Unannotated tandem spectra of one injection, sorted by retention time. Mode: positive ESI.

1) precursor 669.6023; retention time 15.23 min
283.3275: 14 | 313.2481: 12 | 333.1412: 100 | 334.0696: 23 | 335.1247: 31 | 371.1955: 21 | 387.1710: 17 | 389.1812: 52 | 391.2013: 12 | 429.1602: 27 | 541.2946: 12 | 577.4588: 42 | 578.5026: 13 | 593.3921: 11 | 633.2990: 18 | 649.3635: 14 | 651.3029: 20 | 658.2867: 17

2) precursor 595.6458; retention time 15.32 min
213.0265: 6 | 255.0700: 21 | 256.1357: 4 | 257.1410: 1 | 271.0526: 18 | 272.0889: 1 | 273.1120: 2 | 313.1168: 100 | 313.8590: 1 | 314.1426: 12 | 315.1577: 1

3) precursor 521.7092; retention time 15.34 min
239.0270: 54 | 240.0047: 6 | 253.0938: 3 | 270.2240: 5 | 294.9950: 4 | 298.3634: 5 | 368.2042: 3 | 396.0894: 3 | 407.0847: 3 | 419.2839: 6 | 461.3320: 100 | 462.2792: 22 | 463.2440: 3 | 480.4595: 3 | 481.2212: 4 | 491.2892: 4 | 503.2682: 5 | 512.3489: 5

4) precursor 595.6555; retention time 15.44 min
255.1055: 22 | 255.9967: 2 | 271.0743: 11 | 272.0650: 2 | 313.1304: 100 | 314.1270: 11 | 315.2574: 2 | 365.7093: 1 | 495.3696: 2 | 509.1643: 1 | 548.3004: 2 | 549.2958: 2 | 576.3322: 1 | 577.9230: 1 | 578.4614: 1

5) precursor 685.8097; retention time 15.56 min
213.9906: 11 | 311.2702: 9 | 405.1468: 25 | 414.2096: 7 | 430.9905: 16 | 441.0221: 10 | 493.3120: 12 | 496.2091: 6 | 515.0262: 8 | 515.3251: 100 | 552.1471: 20 | 553.4905: 13 | 640.2596: 23 | 641.1782: 13 | 649.0532: 5 | 666.4520: 16 | 667.3416: 5 | 668.5165: 5

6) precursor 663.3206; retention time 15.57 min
235.1783: 1 | 336.1157: 7 | 337.0747: 1 | 354.1474: 1 | 405.1893: 3 | 449.2657: 2 | 489.3156: 10 | 490.2773: 3 | 495.1801: 36 | 496.2556: 16 | 549.2383: 8 | 550.2106: 2 | 551.2513: 100 | 551.7620: 1 | 552.2279: 30 | 607.2354: 91 | 607.4462: 8 | 608.2739: 30

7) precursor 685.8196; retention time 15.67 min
196.0593: 29 | 249.1155: 47 | 314.1782: 26 | 337.3654: 22 | 403.3342: 23 | 427.1681: 38 | 428.9925: 50 | 449.1794: 34 | 515.1536: 79 | 594.8033: 21 | 613.2721: 21 | 639.2743: 22 | 640.2784: 96 | 641.2888: 68 | 646.4363: 28 | 660.7820: 46 | 668.2855: 100 | 668.7134: 39

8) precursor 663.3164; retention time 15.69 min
218.0381: 5 | 336.1071: 28 | 337.1043: 6 | 354.1263: 7 | 405.1526: 3 | 449.2124: 11 | 450.1922: 4 | 489.3226: 9 | 490.2975: 7 | 495.2088: 19 | 496.2283: 12 | 505.2577: 2 | 549.2359: 43 | 550.2211: 11 | 551.2269: 79 | 552.2161: 22 | 607.2789: 100 | 608.2668: 27

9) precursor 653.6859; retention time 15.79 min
271.0897: 11 | 272.0827: 3 | 313.1185: 38 | 314.1133: 9 | 317.1504: 16 | 329.0931: 22 | 330.1533: 4 | 331.1458: 3 | 350.1511: 3 | 367.1897: 11 | 371.1840: 100 | 372.1821: 13 | 373.1445: 13 | 374.1395: 3 | 375.1977: 5 | 385.1152: 4 | 633.4121: 5 | 634.4429: 4

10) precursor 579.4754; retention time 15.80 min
237.0895: 4 | 239.0656: 6 | 255.0519: 5 | 295.1577: 3 | 297.0849: 45 | 298.0850: 9 | 338.0746: 8 | 340.1006: 3 | 461.2917: 13 | 462.2932: 5 | 477.2216: 4 | 519.3683: 100 | 520.3257: 29 | 521.2707: 4 | 521.4246: 2 | 548.3332: 2 | 561.3546: 5 | 562.4305: 4

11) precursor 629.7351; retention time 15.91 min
293.1283: 100 | 294.1514: 17 | 295.1527: 7 | 295.3061: 2 | 317.1197: 4 | 319.1664: 27 | 320.2070: 5 | 321.2078: 2 | 337.0225: 2 | 349.1738: 16 | 351.1782: 2 | 373.0973: 3 | 375.1434: 10 | 375.2816: 2 | 377.2820: 3 | 398.3658: 2 | 517.2938: 2 | 593.3231: 3

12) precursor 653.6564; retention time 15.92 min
210.1103: 8 | 313.1395: 30 | 317.1326: 79 | 318.0802: 13 | 319.1478: 100 | 321.2415: 8 | 337.2381: 14 | 339.2472: 24 | 367.2242: 13 | 371.1860: 87 | 372.1534: 12 | 373.2299: 38 | 374.1872: 12 | 375.2067: 37 | 519.3170: 17 | 603.5071: 7 | 615.3950: 9 | 616.3192: 11

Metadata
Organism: Fungi
Mass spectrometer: amaZon X
Preparation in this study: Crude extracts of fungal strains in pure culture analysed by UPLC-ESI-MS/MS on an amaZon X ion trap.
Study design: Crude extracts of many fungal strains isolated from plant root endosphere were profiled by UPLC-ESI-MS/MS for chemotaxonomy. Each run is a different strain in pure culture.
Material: crude extract of pure fungal culture
Setting: root endosphere isolate
Method: UPLC-ESI-MS/MS, amaZon X
Title: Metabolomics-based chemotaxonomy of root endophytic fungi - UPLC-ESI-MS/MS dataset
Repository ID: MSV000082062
